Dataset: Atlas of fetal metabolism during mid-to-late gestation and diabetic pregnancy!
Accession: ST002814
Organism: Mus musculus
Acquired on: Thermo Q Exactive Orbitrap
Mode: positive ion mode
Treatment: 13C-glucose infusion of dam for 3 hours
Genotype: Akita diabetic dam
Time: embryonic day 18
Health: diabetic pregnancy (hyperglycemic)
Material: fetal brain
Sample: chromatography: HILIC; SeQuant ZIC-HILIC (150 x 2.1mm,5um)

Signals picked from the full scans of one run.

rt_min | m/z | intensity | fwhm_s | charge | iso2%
22.96 | 231.1159 | 2.8e4 | 27 | - | -
22.96 | 375.9365 | 2.7e4 | 27 | - | -
22.96 | 200.1643 | 2.7e4 | 27 | - | -
22.96 | 214.2162 | 2.5e4 | 17 | - | -
22.96 | 225.1956 | 2.4e4 | 24 | - | -
22.96 | 423.2481 | 2.2e4 | 27 | - | -
22.96 | 330.2166 | 2.2e4 | 24 | - | -
22.96 | 214.1798 | 2.2e4 | 34 | - | -
22.96 | 242.2472 | 2.1e4 | 17 | - | -
22.96 | 297.1591 | 2.1e4 | 24 | - | -
22.96 | 198.1851 | 1.9e4 | 24 | - | -
22.96 | 162.1123 | 1.8e4 | 27 | - | -
22.96 | 177.1271 | 1.8e4 | 24 | - | -
22.96 | 226.1795 | 1.8e4 | 24 | - | -
22.96 | 212.1371 | 1.8e4 | 124 | - | -
22.96 | 212.0743 | 1.8e4 | 37 | - | -
22.96 | 680.4782 | 1.7e4 | 17 | - | -
22.96 | 353.2062 | 1.6e4 | 24 | - | -
22.96 | 211.1691 | 1.6e4 | 27 | - | -
22.96 | 156.1381 | 1.6e4 | 24 | - | -
22.96 | 144.1382 | 1.5e4 | 27 | - | -
22.96 | 384.2202 | 1.5e4 | 27 | - | -
22.96 | 219.0986 | 1.4e4 | 17 | - | -
22.96 | 255.2316 | 1.2e4 | 31 | - | -
22.96 | 311.9441 | 1.1e4 | 264 | - | -
22.96 | 336.3254 | 1.1e4 | 17 | - | -
22.96 | 170.1538 | 1.1e4 | 20 | - | -
22.96 | 328.2013 | 1.0e4 | 20 | - | -
22.96 | 264.1953 | 1.0e4 | 14 | - | -
22.96 | 541.0422 | 1.0e4 | 24 | - | -
22.96 | 179.1064 | 9.6e3 | 20 | - | -
22.96 | 223.1688 | 9.5e3 | 24 | - | -
22.96 | 236.1638 | 9.4e3 | 17 | - | -
22.96 | 119.0856 | 9.2e3 | 27 | - | -
22.96 | 179.1176 | 8.9e3 | 42 | - | -
22.96 | 212.1217 | 7.5e3 | 58 | - | -
22.96 | 274.9310 | 7.3e3 | 20 | - | -
22.96 | 246.2058 | 6.5e3 | 24 | - | -
23.02 | 237.1957 | 1.9e5 | 24 | 1 | -
23.02 | 249.1956 | 1.3e5 | 20 | 1 | -
23.02 | 256.2629 | 9.2e4 | 20 | 1 | -
23.02 | 338.3408 | 6.4e4 | 20 | 1 | -
23.02 | 236.0732 | 5.0e4 | 24 | - | -
23.02 | 210.1852 | 3.6e4 | 24 | - | -
23.02 | 181.1333 | 2.9e4 | 20 | - | -
23.02 | 212.0810 | 2.2e4 | 246 | - | -
23.02 | 370.9812 | 2.1e4 | 38 | - | -
23.02 | 370.2328 | 1.9e4 | 31 | - | -
23.02 | 261.1590 | 1.8e4 | 27 | - | -
23.02 | 251.1751 | 1.7e4 | 20 | - | -
23.02 | 194.1538 | 1.6e4 | 31 | - | -
23.02 | 241.0853 | 1.6e4 | 20 | - | -
23.02 | 223.1801 | 1.6e4 | 17 | - | -
23.02 | 284.2942 | 1.4e4 | 27 | - | -
23.02 | 253.1904 | 1.2e4 | 13 | - | -
23.02 | 222.1847 | 1.2e4 | 17 | - | -
23.02 | 182.1173 | 1.2e4 | 31 | - | -
23.02 | 243.1371 | 1.0e4 | 27 | - | -
23.02 | 146.1174 | 9.7e3 | 34 | - | -
23.02 | 168.1381 | 8.7e3 | 166 | - | -
23.02 | 166.1225 | 8.5e3 | 21 | - | -
23.02 | 388.2107 | 8.2e3 | 20 | - | -
23.02 | 135.1167 | 7.2e3 | 20 | - | -
23.08 | 169.1333 | 6.5e4 | 31 | - | -
23.08 | 212.0140 | 4.8e4 | 28 | - | -
23.08 | 188.9574 | 4.6e4 | 24 | - | -
23.08 | 190.9571 | 4.4e4 | 28 | - | -
23.08 | 151.0864 | 3.4e4 | 24 | - | -
23.08 | 180.1016 | 2.7e4 | 27 | - | -
23.08 | 236.2005 | 2.3e4 | 21 | - | -
23.08 | 433.3561 | 2.2e4 | 24 | 1 | -
23.08 | 396.9149 | 1.9e4 | 85 | - | -
23.08 | 400.8866 | 1.8e4 | 53 | - | -
23.08 | 313.9824 | 1.7e4 | 74 | - | -
23.08 | 162.0912 | 1.5e4 | 27 | - | -
23.08 | 226.1220 | 1.4e4 | 17 | - | -
23.08 | 219.0469 | 1.3e4 | 14 | - | -
23.08 | 154.1224 | 1.2e4 | 31 | - | -
23.08 | 230.1171 | 1.1e4 | 31 | - | -
23.08 | 247.1800 | 9.3e3 | 14 | - | -
23.08 | 147.9308 | 7.9e3 | 14 | - | -
23.13 | 220.1328 | 9.8e4 | 21 | 1 | -
23.13 | 202.1224 | 8.3e4 | 17 | - | -
23.13 | 195.1853 | 2.3e4 | 21 | - | -
23.13 | 181.1697 | 2.3e4 | 17 | - | -
23.13 | 245.2008 | 1.7e4 | 14 | - | -
23.13 | 139.1228 | 1.6e4 | 27 | - | -
23.13 | 250.9874 | 1.6e4 | 14 | - | -
23.13 | 136.0756 | 1.1e4 | 45 | - | -
23.13 | 125.1073 | 8.9e3 | 14 | - | -
23.13 | 204.1381 | 7.5e3 | 21 | - | -
23.19 | 158.0963 | 2.7e4 | 25 | - | -
23.19 | 138.0660 | 2.2e4 | 46 | - | -
23.19 | 132.0767 | 2.1e4 | 111 | - | -
23.19 | 226.1589 | 1.7e4 | 18 | - | -
23.19 | 198.0911 | 1.6e4 | 14 | - | -
23.19 | 144.0806 | 1.6e4 | 18 | - | -
23.19 | 195.1128 | 1.3e4 | 25 | - | -
23.19 | 313.3203 | 8.6e3 | 18 | - | -
23.19 | 642.6013 | 7.1e3 | 54 | - | -
23.25 | 122.0601 | 9.0e4 | 25 | - | -
23.25 | 218.2110 | 7.7e4 | 21 | - | -
23.25 | 184.1693 | 1.7e4 | 35 | - | -
23.25 | 308.0902 | 1.2e4 | 51 | - | -
23.31 | 212.1305 | 3.0e4 | 18 | - | -
23.31 | 198.0550 | 8.7e3 | 18 | - | -
23.31 | 147.0551 | 5.7e3 | 18 | - | -
23.31 | 85.0513 | 4.8e3 | 72 | - | -
23.37 | 614.5702 | 9.8e3 | 43 | - | -
23.37 | 111.0919 | 3.6e3 | 14 | - | -
23.43 | 184.0729 | 8.3e3 | 105 | - | -
23.43 | 136.1120 | 7.1e3 | 36 | - | -
23.43 | 164.9704 | 6.8e3 | 169 | - | -
23.43 | 104.0990 | 4.2e3 | 123 | - | -
23.43 | 180.0863 | 3.8e3 | 33 | - | -
23.49 | 298.3460 | 6.0e3 | 47 | - | -
23.55 | 147.0762 | 1.8e4 | 118 | - | -
23.55 | 151.0323 | 6.2e3 | 25 | - | -
23.55 | 193.1696 | 4.5e3 | 15 | - | -
23.55 | 135.1167 | 3.8e3 | 18 | - | -
23.61 | 391.9594 | 2.0e4 | 209 | - | -
23.61 | 270.3147 | 7.3e3 | 44 | - | -
23.61 | 300.9275 | 4.8e3 | 248 | - | -
23.73 | 186.9522 | 8.5e3 | 209 | - | -
23.73 | 214.9832 | 7.0e3 | 244 | - | -
23.73 | 285.1798 | 3.9e3 | 123 | - | -
23.80 | 242.2835 | 2.1e4 | 54 | 1 | -
23.80 | 180.9813 | 1.2e4 | 166 | - | -
23.80 | 202.9632 | 4.7e3 | 109 | - | -
23.80 | 213.1954 | 4.2e3 | 36 | - | -
23.80 | 518.8990 | 4.1e3 | 43 | - | -
23.85 | 193.0016 | 5.2e4 | 163 | - | -
23.85 | 214.2524 | 1.9e4 | 58 | - | -
23.85 | 212.1273 | 1.8e4 | 40 | - | -
23.85 | 219.1488 | 1.1e4 | 71 | - | -
23.85 | 196.0126 | 9.2e3 | 170 | - | -
23.85 | 196.1176 | 4.7e3 | 102 | - | -
23.85 | 198.0079 | 4.4e3 | 69 | - | -
23.85 | 462.1450 | 3.6e3 | 61 | - | -
23.91 | 194.9970 | 2.0e4 | 159 | - | -
23.91 | 181.9968 | 7.2e3 | 159 | - | -
23.91 | 113.0599 | 3.8e3 | 91 | - | -
23.91 | 164.1360 | 3.6e3 | 29 | - | -
24.03 | 210.0280 | 7.7e3 | 152 | - | -
24.03 | 207.0173 | 6.5e3 | 170 | - | -
24.03 | 495.9332 | 4.6e3 | 116 | - | -
24.03 | 234.0906 | 3.9e3 | 43 | - | -
24.03 | 170.1539 | 3.8e3 | 54 | - | -
24.09 | 178.9859 | 3.1e4 | 173 | - | -
24.09 | 169.0016 | 7.5e3 | 163 | - | -
24.09 | 244.2627 | 4.7e3 | 36 | - | -
24.09 | 215.2111 | 3.7e3 | 18 | - | -
24.15 | 295.9720 | 7.7e3 | 230 | - | -
24.28 | 513.9437 | 3.8e3 | 58 | - | -
24.33 | 500.8887 | 4.1e3 | 73 | - | -
24.40 | 198.1487 | 4.0e3 | 141 | - | -
24.46 | 239.2363 | 4.9e3 | 123 | - | -
24.46 | 167.1469 | 4.3e3 | 223 | - | -
24.58 | 194.1539 | 6.2e3 | 152 | - | -
24.58 | 217.0815 | 4.2e3 | 94 | - | -
24.64 | 212.1788 | 2.3e4 | 21 | - | -
24.70 | 218.2111 | 3.7e3 | 47 | - | -
24.70 | 468.3881 | 3.7e3 | 95 | - | -
24.76 | 258.2784 | 5.9e3 | 66 | - | -
24.76 | 245.2103 | 5.3e3 | 240 | - | -
24.76 | 242.1383 | 3.6e3 | 36 | - | -
24.88 | 251.1270 | 4.2e3 | 131 | - | -
24.88 | 123.1169 | 4.2e3 | 65 | - | -
24.88 | 143.0701 | 3.8e3 | 26 | - | -
24.88 | 452.3931 | 3.7e3 | 58 | - | -
24.94 | 257.2213 | 4.4e3 | 131 | - | -
25.00 | 226.1590 | 4.0e3 | 36 | - | -
25.00 | 139.0864 | 3.7e3 | 58 | - | -
25.06 | 205.1432 | 3.6e3 | 22 | - | -
25.12 | 209.1531 | 4.0e3 | 124 | - | -
25.12 | 346.0305 | 4.0e3 | 37 | - | -
25.12 | 152.0703 | 3.8e3 | 84 | - | -
25.12 | 209.0600 | 3.7e3 | 33 | - | -
25.19 | 171.1197 | 6.7e3 | 76 | - | -
25.19 | 171.1047 | 5.2e3 | 127 | - | -
25.24 | 230.2473 | 6.3e4 | 44 | 1 | -
25.31 | 304.2990 | 1.3e4 | 51 | - | -
25.37 | 224.0910 | 4.1e3 | 131 | - | -
25.43 | 331.1854 | 4.2e3 | 32 | - | -
25.49 | 143.0701 | 4.0e3 | 36 | - | -
25.55 | 212.1039 | 2.0e4 | 76 | - | -
25.55 | 239.1485 | 7.1e3 | 259 | - | -
25.55 | 161.1170 | 4.7e3 | 101 | - | -
25.55 | 179.1064 | 4.4e3 | 22 | - | -
25.55 | 241.1441 | 4.0e3 | 116 | - | -
25.61 | 211.1436 | 5.1e3 | 237 | - | -
25.61 | 178.1152 | 4.5e3 | 237 | - | -
25.61 | 422.1832 | 4.3e3 | 58 | - | -
25.61 | 324.1433 | 4.3e3 | 219 | - | -
25.61 | 241.2159 | 3.9e3 | 18 | - | -
25.61 | 192.1381 | 3.8e3 | 58 | - | -
25.61 | 240.1352 | 3.6e3 | 105 | - | -
25.67 | 202.2162 | 2.7e4 | 36 | - | -
25.67 | 212.1254 | 2.5e4 | 15 | - | -
25.67 | 171.1708 | 1.5e4 | 22 | - | -
